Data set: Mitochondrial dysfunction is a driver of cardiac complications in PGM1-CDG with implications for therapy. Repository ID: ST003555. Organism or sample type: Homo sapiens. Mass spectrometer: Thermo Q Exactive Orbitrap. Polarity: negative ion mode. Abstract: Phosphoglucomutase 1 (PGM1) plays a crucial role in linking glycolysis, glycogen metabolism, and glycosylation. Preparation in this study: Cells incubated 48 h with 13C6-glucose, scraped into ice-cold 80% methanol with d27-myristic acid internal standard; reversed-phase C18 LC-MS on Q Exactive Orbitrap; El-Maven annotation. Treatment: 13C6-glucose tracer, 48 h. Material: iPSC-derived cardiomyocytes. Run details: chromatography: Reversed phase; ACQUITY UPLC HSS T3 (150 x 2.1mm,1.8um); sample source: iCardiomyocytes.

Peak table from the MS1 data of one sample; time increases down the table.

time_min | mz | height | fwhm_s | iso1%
32.12 | 443.386 | 8.7e5 | 42 | -
32.13 | 701.594 | 7.9e5 | 13 | 51
32.13 | 212.070 | 4.4e5 | 14 | -
32.15 | 255.241 | 7.4e5 | 5 | 19
32.16 | 526.460 | 9.1e5 | 9 | 30
32.16 | 539.371 | 6.0e5 | 20 | -
32.17 | 523.376 | 1.5e6 | 16 | 30
32.17 | 257.240 | 1.5e6 | 5 | -
32.17 | 558.403 | 4.8e5 | 14 | -
32.19 | 532.386 | 1.1e6 | 16 | 29
32.22 | 425.338 | 8.9e5 | 18 | -
32.22 | 326.269 | 8.9e5 | 9 | 19
32.22 | 499.331 | 6.9e5 | 17 | -
32.26 | 305.248 | 7.9e5 | 10 | 23
32.29 | 115.921 | 1.5e7 | 4 | -
32.29 | 312.298 | 5.0e5 | 22 | -
32.32 | 311.295 | 2.5e6 | 20 | -
32.33 | 432.385 | 1.1e6 | 14 | 29
32.37 | 417.333 | 7.0e5 | 14 | 34
32.41 | 115.921 | 1.5e7 | 2 | -
32.43 | 130.944 | 9.9e6 | 12 | -
32.43 | 339.301 | 8.5e5 | 49 | 22
32.44 | 469.438 | 6.4e5 | 8 | 33
32.45 | 457.401 | 1.0e7 | 17 | 27
32.45 | 299.270 | 8.5e5 | 16 | -
32.45 | 325.322 | 7.4e5 | 16 | 20
32.45 | 531.475 | 6.7e5 | 17 | 37
32.45 | 536.444 | 6.0e5 | 10 | 37
32.45 | 613.524 | 5.6e5 | 14 | 50
32.45 | 212.070 | 4.7e5 | 15 | -
32.46 | 469.402 | 2.0e6 | 12 | 31
32.46 | 473.397 | 5.2e5 | 17 | 29
32.47 | 433.357 | 6.3e5 | 17 | -
32.49 | 341.317 | 1.4e6 | 13 | 21
32.51 | 401.338 | 2.0e6 | 16 | 25
32.51 | 75.009 | 8.3e5 | 8 | -
32.53 | 130.944 | 9.2e6 | 8 | -
32.53 | 438.359 | 4.1e6 | 14 | 28
32.53 | 378.337 | 1.3e6 | 16 | 24
32.53 | 463.328 | 1.1e6 | 182 | -
32.53 | 534.465 | 1.1e6 | 11 | 32
32.55 | 487.376 | 7.3e5 | 20 | 30
32.56 | 455.422 | 1.2e6 | 13 | 28
32.56 | 454.354 | 7.4e5 | 16 | -
32.57 | 353.316 | 5.1e6 | 9 | 22
32.58 | 415.306 | 1.6e6 | 10 | 28
32.58 | 394.332 | 8.7e5 | 10 | 24
32.59 | 329.199 | 6.4e5 | 8 | 24
32.63 | 130.944 | 7.9e6 | 2 | -
32.65 | 492.406 | 9.0e5 | 11 | 33
32.68 | 537.392 | 4.1e6 | 18 | 30
32.68 | 553.386 | 2.4e6 | 17 | 30
32.68 | 513.347 | 1.5e6 | 18 | 30
32.68 | 539.371 | 5.4e5 | 16 | -
32.68 | 609.322 | 4.5e5 | 17 | 36
32.71 | 395.364 | 5.0e6 | 11 | 26
32.71 | 455.385 | 4.2e6 | 13 | 28
32.71 | 431.341 | 8.0e5 | 13 | 28
32.81 | 115.921 | 1.5e7 | 3 | -
32.81 | 269.248 | 1.6e6 | 24 | 18
32.82 | 158.119 | 6.1e6 | 18 | -
32.82 | 346.286 | 1.1e6 | 37 | -
32.83 | 115.921 | 1.6e7 | 9 | -
32.83 | 130.944 | 9.4e6 | 13 | -
32.85 | 279.244 | 8.8e5 | 21 | 22
32.85 | 424.391 | 7.6e5 | 17 | 26
32.86 | 335.270 | 9.0e5 | 20 | 27
32.86 | 457.365 | 5.6e5 | 23 | 30
32.89 | 466.438 | 5.6e5 | 11 | 31
32.90 | 115.921 | 1.5e7 | 2 | -
32.91 | 112.052 | 6.4e5 | 425 | -
32.94 | 313.078 | 1.1e6 | 12 | -
32.94 | 75.009 | 1.1e6 | 28 | -
32.94 | 165.041 | 5.7e5 | 12 | -
32.96 | 886.540 | 7.4e5 | 24 | -
32.96 | 697.439 | 5.8e5 | 152 | -
33.01 | 526.460 | 1.4e6 | 24 | -
33.01 | 346.286 | 1.1e6 | 6 | -
33.04 | 469.438 | 1.4e6 | 10 | 29
33.06 | 115.921 | 1.3e7 | 3 | -
33.09 | 471.381 | 7.9e5 | 12 | 28
33.10 | 405.304 | 1.1e7 | 201 | -
33.10 | 214.071 | 3.1e6 | 285 | -
33.10 | 411.359 | 5.7e5 | 9 | 25
33.12 | 130.944 | 8.8e6 | 9 | -
33.12 | 158.119 | 6.1e6 | 17 | -
33.16 | 115.921 | 1.5e7 | 10 | -
33.17 | 346.286 | 1.1e6 | 18 | -
33.20 | 469.365 | 6.1e5 | 33 | 28
33.26 | 75.009 | 7.5e5 | 3 | -
33.27 | 506.379 | 1.4e6 | 184 | -
33.29 | 468.454 | 1.2e6 | 31 | 30
33.30 | 130.944 | 8.6e6 | 15 | -
33.30 | 345.282 | 6.4e6 | 167 | 3
33.30 | 528.475 | 3.4e6 | 26 | 32
33.30 | 429.370 | 1.4e6 | 21 | 25
33.30 | 705.552 | 5.6e5 | 107 | -
33.30 | 369.348 | 5.2e5 | 21 | -
33.31 | 445.354 | 1.7e6 | 152 | -
33.35 | 141.017 | 4.6e6 | 5 | -
33.35 | 492.406 | 8.5e5 | 12 | -
33.38 | 865.499 | 5.7e5 | 16 | 61
33.39 | 115.921 | 1.5e7 | 9 | -
33.42 | 393.367 | 5.4e5 | 13 | -
33.43 | 75.009 | 8.6e5 | 10 | -
33.44 | 509.433 | 5.4e5 | 23 | 35
33.45 | 452.386 | 3.5e6 | 12 | 28
33.45 | 346.286 | 1.1e6 | 7 | -
33.45 | 556.471 | 4.5e5 | 17 | 35
33.46 | 392.364 | 2.4e6 | 12 | -
33.47 | 75.009 | 8.8e5 | 7 | -
33.49 | 373.295 | 4.9e5 | 11 | 25
33.50 | 346.286 | 1.2e6 | 3 | -
33.52 | 505.375 | 5.0e6 | 186 | -
33.52 | 406.308 | 2.3e6 | 196 | -
33.52 | 212.080 | 4.4e5 | 31 | -
33.53 | 817.500 | 4.9e5 | 18 | 57
33.59 | 130.944 | 8.9e6 | 13 | -
33.59 | 158.119 | 6.2e6 | 37 | -
33.59 | 346.286 | 1.2e6 | 3 | 10
33.60 | 213.075 | 5.0e5 | 227 | -
33.62 | 346.286 | 1.0e6 | 5 | -
33.65 | 615.540 | 1.1e6 | 9 | 42
33.66 | 130.944 | 9.4e6 | 6 | -
33.67 | 210.150 | 4.7e6 | 62 | -
33.67 | 629.555 | 4.5e5 | 9 | 38
33.68 | 214.071 | 3.2e6 | 78 | -
33.68 | 564.476 | 6.0e5 | 39 | -
33.70 | 156.013 | 3.0e6 | 125 | -
33.71 | 116.929 | 3.2e6 | 25 | -
33.71 | 365.267 | 5.2e5 | 20 | 24
33.74 | 75.009 | 9.8e5 | 20 | -
33.81 | 346.286 | 9.2e5 | 9 | -
33.82 | 115.921 | 1.5e7 | 6 | -
33.83 | 408.348 | 7.4e5 | 11 | 30
33.88 | 453.370 | 4.6e5 | 19 | -
33.90 | 87.045 | 1.6e7 | 2 | -
33.90 | 115.921 | 1.4e7 | 2 | -
33.90 | 141.017 | 8.3e6 | 35 | -
33.92 | 212.070 | 5.1e5 | 48 | -
33.93 | 75.009 | 7.4e5 | 3 | -
33.97 | 141.017 | 1.0e7 | 8 | -
33.97 | 212.071 | 5.0e5 | 18 | -
33.97 | 542.454 | 5.0e5 | 17 | 37
33.98 | 130.944 | 7.8e6 | 5 | -
34.06 | 130.944 | 9.3e6 | 6 | -
34.06 | 116.929 | 3.2e6 | 20 | -
34.08 | 554.446 | 5.1e5 | 20 | -
34.08 | 595.489 | 4.9e5 | 18 | -
34.11 | 578.491 | 5.2e6 | 19 | -
34.11 | 594.486 | 1.4e6 | 17 | -
34.11 | 650.421 | 6.8e5 | 19 | -
34.14 | 158.119 | 6.1e6 | 34 | -
34.14 | 579.495 | 1.9e6 | 19 | 19
34.26 | 145.014 | 9.5e5 | 48 | -
34.32 | 87.045 | 1.5e7 | 19 | -
34.32 | 75.009 | 8.3e5 | 35 | -
34.33 | 96.960 | 1.3e6 | 31 | -
34.34 | 234.976 | 1.9e6 | 53 | -
34.35 | 169.018 | 9.4e5 | 71 | -
34.36 | 116.929 | 4.6e6 | 18 | -
34.36 | 236.971 | 7.9e5 | 44 | -
34.36 | 308.148 | 7.9e5 | 30 | 16
34.45 | 134.047 | 8.0e5 | 63 | -
34.45 | 240.122 | 5.3e5 | 18 | -
34.46 | 155.002 | 1.0e6 | 24 | -
34.48 | 113.022 | 5.4e6 | 30 | -
34.48 | 96.970 | 6.7e5 | 34 | -
34.48 | 316.978 | 5.7e5 | 18 | -
34.51 | 185.043 | 1.1e6 | 23 | -
34.51 | 157.012 | 7.8e5 | 21 | -
34.51 | 171.028 | 5.9e5 | 19 | -
34.51 | 242.213 | 4.9e5 | 5 | -
34.52 | 204.971 | 9.6e5 | 10 | -
34.52 | 169.012 | 9.4e5 | 20 | -
34.52 | 218.986 | 8.1e5 | 10 | -
34.52 | 195.025 | 5.5e5 | 17 | -
34.52 | 176.976 | 4.9e5 | 11 | -
34.53 | 130.944 | 1.1e7 | 30 | -
34.53 | 116.929 | 5.7e6 | 37 | -
34.53 | 100.934 | 5.3e6 | 105 | -
34.53 | 181.010 | 4.2e6 | 17 | 4
34.53 | 99.006 | 1.7e6 | 25 | -
34.53 | 235.018 | 1.4e6 | 11 | -
34.53 | 166.994 | 6.9e5 | 11 | -
34.53 | 155.033 | 5.5e5 | 28 | -
34.54 | 169.048 | 4.5e6 | 31 | 6
34.54 | 251.051 | 1.7e6 | 22 | -
34.54 | 246.981 | 1.4e6 | 10 | -
34.54 | 221.002 | 7.2e5 | 9 | -
34.54 | 275.010 | 6.6e5 | 8 | -
34.54 | 249.033 | 6.3e5 | 10 | -
34.54 | 260.994 | 4.4e5 | 8 | -
34.56 | 127.001 | 9.8e6 | 10 | 4
34.57 | 112.986 | 6.4e5 | 28 | -
34.57 | 288.989 | 5.9e5 | 8 | -
34.58 | 130.944 | 1.1e7 | 6 | 1
34.58 | 209.004 | 3.1e6 | 26 | -
34.58 | 116.973 | 4.7e5 | 27 | -
34.59 | 87.045 | 1.2e7 | 10 | -
34.59 | 127.001 | 1.1e7 | 12 | 4
34.59 | 303.005 | 1.9e6 | 8 | 8
34.59 | 248.997 | 1.5e6 | 12 | -
34.59 | 317.020 | 1.4e6 | 9 | 9
34.59 | 328.984 | 4.7e5 | 9 | -
34.59 | 279.007 | 4.5e5 | 10 | -
34.60 | 263.012 | 7.7e6 | 9 | 7
34.60 | 330.999 | 1.9e6 | 10 | 9
34.60 | 359.030 | 1.1e6 | 10 | 10
34.60 | 385.008 | 9.2e5 | 7 | -
34.60 | 141.014 | 9.2e5 | 5 | -
34.60 | 443.014 | 7.6e5 | 8 | -
34.60 | 583.023 | 6.6e5 | 9 | 17
34.60 | 501.019 | 6.6e5 | 7 | 15
34.60 | 291.043 | 4.7e5 | 10 | -
34.61 | 345.015 | 7.3e6 | 13 | 9
34.61 | 427.019 | 3.2e6 | 12 | 11
34.61 | 277.028 | 3.0e6 | 11 | 7
34.61 | 485.025 | 1.9e6 | 12 | 14
34.61 | 567.028 | 1.6e6 | 12 | 15
34.61 | 333.054 | 1.2e6 | 14 | -
34.61 | 413.003 | 1.0e6 | 10 | 12
34.61 | 497.061 | 6.1e5 | 13 | -
34.61 | 471.009 | 5.4e5 | 10 | -
34.61 | 553.012 | 5.3e5 | 12 | -
34.61 | 373.046 | 5.2e5 | 8 | -
34.61 | 665.025 | 5.1e5 | 8 | 24
34.61 | 441.035 | 4.8e5 | 10 | -
34.61 | 276.991 | 4.7e5 | 20 | -
34.62 | 403.021 | 6.6e5 | 16 | 17
34.64 | 509.023 | 9.8e5 | 12 | 17
34.64 | 415.057 | 9.4e5 | 13 | 13
34.64 | 731.033 | 5.9e5 | 13 | -
34.65 | 455.014 | 1.7e6 | 17 | -
34.65 | 649.031 | 9.6e5 | 13 | 17
34.66 | 130.944 | 1.0e7 | 6 | -
34.66 | 373.010 | 3.2e6 | 18 | -
34.66 | 306.026 | 2.9e6 | 18 | 17
34.67 | 291.007 | 4.7e6 | 8 | 8
34.69 | 469.030 | 9.1e6 | 15 | -
34.69 | 551.033 | 3.6e6 | 14 | 15
34.69 | 633.036 | 1.9e6 | 14 | -
34.69 | 715.038 | 1.2e6 | 13 | 21
34.69 | 619.020 | 6.0e5 | 14 | -
34.70 | 224.023 | 2.2e6 | 22 | 2
34.70 | 232.975 | 9.5e5 | 2 | -
34.72 | 470.033 | 1.2e6 | 15 | -
34.72 | 537.017 | 1.0e6 | 16 | -
34.73 | 130.944 | 8.9e6 | 8 | -
34.78 | 87.045 | 1.1e7 | 8 | -
34.86 | 87.045 | 9.6e6 | 3 | -
34.87 | 130.944 | 8.5e6 | 14 | -
34.87 | 119.035 | 3.1e6 | 6 | -
34.91 | 119.035 | 2.8e6 | 5 | -
34.91 | 320.996 | 4.9e5 | 16 | -
34.96 | 447.035 | 5.7e5 | 11 | 23
34.99 | 127.001 | 5.0e6 | 8 | -
35.00 | 283.028 | 2.9e6 | 15 | 12
35.00 | 365.031 | 1.1e6 | 12 | 11
35.00 | 481.983 | 4.8e5 | 30 | -
35.01 | 156.991 | 1.6e6 | 44 | 5
35.02 | 299.006 | 1.0e6 | 5 | -
35.03 | 87.045 | 7.8e6 | 6 | -
35.05 | 202.026 | 1.5e6 | 17 | 15
35.06 | 201.026 | 1.2e7 | 17 | 6
35.06 | 187.010 | 7.9e5 | 18 | -
35.07 | 115.921 | 1.3e7 | 4 | -
35.07 | 116.929 | 3.6e6 | 5 | -
35.07 | 399.980 | 6.9e5 | 72 | -
35.07 | 398.982 | 6.1e5 | 44 | -
35.08 | 381.009 | 4.6e5 | 28 | 14
35.09 | 115.921 | 1.4e7 | 12 | -
35.13 | 158.939 | 4.4e6 | 10 | -
35.16 | 221.958 | 6.3e5 | 6 | -
35.17 | 116.929 | 3.3e6 | 9 | -
35.18 | 303.986 | 6.1e5 | 27 | -
35.19 | 314.978 | 1.8e6 | 30 | -
35.19 | 345.996 | 5.7e5 | 29 | -
35.20 | 235.999 | 2.2e6 | 24 | -
35.20 | 299.006 | 2.3e6 | 32 | 10
35.21 | 87.045 | 6.9e6 | 7 | -
35.22 | 119.035 | 2.9e6 | 7 | -
35.25 | 291.988 | 2.0e6 | 26 | 8
35.25 | 189.980 | 5.6e5 | 34 | -
35.27 | 263.994 | 7.7e6 | 25 | 7
35.27 | 221.983 | 4.6e6 | 26 | 5
35.27 | 230.980 | 1.4e6 | 28 | -
35.28 | 231.978 | 9.4e5 | 29 | -
35.28 | 261.998 | 4.8e5 | 26 | -
35.29 | 103.920 | 5.1e5 | 26 | -
35.31 | 249.978 | 6.0e6 | 27 | 6
35.31 | 207.968 | 2.9e6 | 27 | -
35.31 | 202.988 | 1.5e6 | 36 | 7
35.31 | 235.963 | 7.6e5 | 28 | -
35.31 | 393.963 | 7.3e5 | 53 | -
35.31 | 159.939 | 6.8e5 | 47 | -
35.31 | 233.976 | 4.7e5 | 28 | -
35.34 | 115.921 | 8.5e6 | 8 | -
35.34 | 116.929 | 3.7e6 | 10 | -
35.34 | 218.960 | 1.0e6 | 30 | -
35.34 | 390.964 | 5.5e5 | 20 | -
35.34 | 392.964 | 4.6e5 | 47 | -
35.38 | 87.045 | 5.8e6 | 3 | -
35.39 | 119.035 | 2.8e6 | 8 | -
35.44 | 201.958 | 6.1e5 | 37 | -
35.45 | 236.971 | 7.1e6 | 24 | -
35.45 | 158.939 | 5.2e6 | 19 | -
35.47 | 87.045 | 6.0e6 | 5 | -
35.47 | 116.929 | 3.7e6 | 5 | -
35.48 | 119.035 | 3.1e6 | 5 | -
35.50 | 115.921 | 8.2e6 | 5 | -
35.51 | 115.921 | 8.4e6 | 5 | -
35.53 | 87.045 | 5.8e6 | 5 | -
35.53 | 119.035 | 2.9e6 | 2 | -
35.54 | 158.939 | 5.1e6 | 5 | -
35.58 | 119.035 | 3.0e6 | 5 | -
35.60 | 115.921 | 1.0e7 | 6 | -
35.60 | 87.045 | 5.3e6 | 11 | -
35.60 | 116.929 | 4.5e6 | 11 | -
35.60 | 130.944 | 4.2e6 | 4 | -
35.70 | 156.013 | 2.3e6 | 20 | -
35.72 | 119.035 | 2.5e6 | 6 | -
35.73 | 130.944 | 4.4e6 | 10 | -
35.77 | 87.045 | 5.4e6 | 6 | -
35.77 | 116.929 | 4.6e6 | 3 | -
35.77 | 119.035 | 2.7e6 | 6 | -
35.84 | 87.045 | 4.8e6 | 3 | -
35.87 | 115.921 | 1.1e7 | 15 | -
35.88 | 87.045 | 4.7e6 | 6 | -
35.88 | 130.944 | 4.3e6 | 5 | -
35.89 | 119.035 | 2.7e6 | 5 | -
35.92 | 115.921 | 1.1e7 | 7 | -
35.92 | 116.929 | 5.0e6 | 4 | -
35.93 | 119.035 | 2.3e6 | 3 | -
35.95 | 87.045 | 4.6e6 | 3 | -
36.00 | 87.045 | 4.2e6 | 2 | -
36.02 | 115.921 | 8.9e6 | 3 | -
36.03 | 235.978 | 7.9e5 | 25 | -
36.05 | 130.944 | 4.0e6 | 11 | -
36.08 | 119.035 | 2.9e6 | 8 | -
36.10 | 116.929 | 5.4e6 | 14 | -
36.10 | 158.939 | 2.7e6 | 27 | -
36.17 | 115.921 | 9.9e6 | 5 | -
36.17 | 116.929 | 5.5e6 | 4 | -
36.20 | 119.035 | 2.9e6 | 5 | -
36.23 | 236.971 | 8.3e6 | 26 | -
36.23 | 116.929 | 5.6e6 | 8 | -
36.23 | 156.013 | 2.2e6 | 58 | -
36.32 | 87.045 | 3.7e6 | 4 | -
36.33 | 141.017 | 1.6e7 | 36 | -
36.37 | 119.035 | 2.8e6 | 10 | -
36.43 | 87.045 | 3.9e6 | 4 | -
36.46 | 116.929 | 5.9e6 | 10 | -
36.57 | 115.921 | 9.5e6 | 32 | -
36.57 | 236.971 | 7.7e6 | 24 | -
36.57 | 116.929 | 6.4e6 | 8 | -
36.62 | 119.035 | 3.0e6 | 15 | -
36.65 | 116.929 | 5.8e6 | 2 | -
36.68 | 116.929 | 6.7e6 | 8 | -
36.68 | 119.035 | 3.3e6 | 4 | -
36.76 | 116.929 | 6.2e6 | 8 | -
36.82 | 235.978 | 7.4e5 | 11 | -
36.86 | 116.929 | 5.6e6 | 2 | -
36.88 | 115.921 | 7.8e6 | 3 | -
36.89 | 119.035 | 2.9e6 | 14 | -
36.90 | 236.971 | 7.1e6 | 2 | -
36.90 | 156.013 | 1.9e6 | 2 | -
36.93 | 115.921 | 7.8e6 | 4 | -
36.95 | 87.045 | 3.2e6 | 4 | -
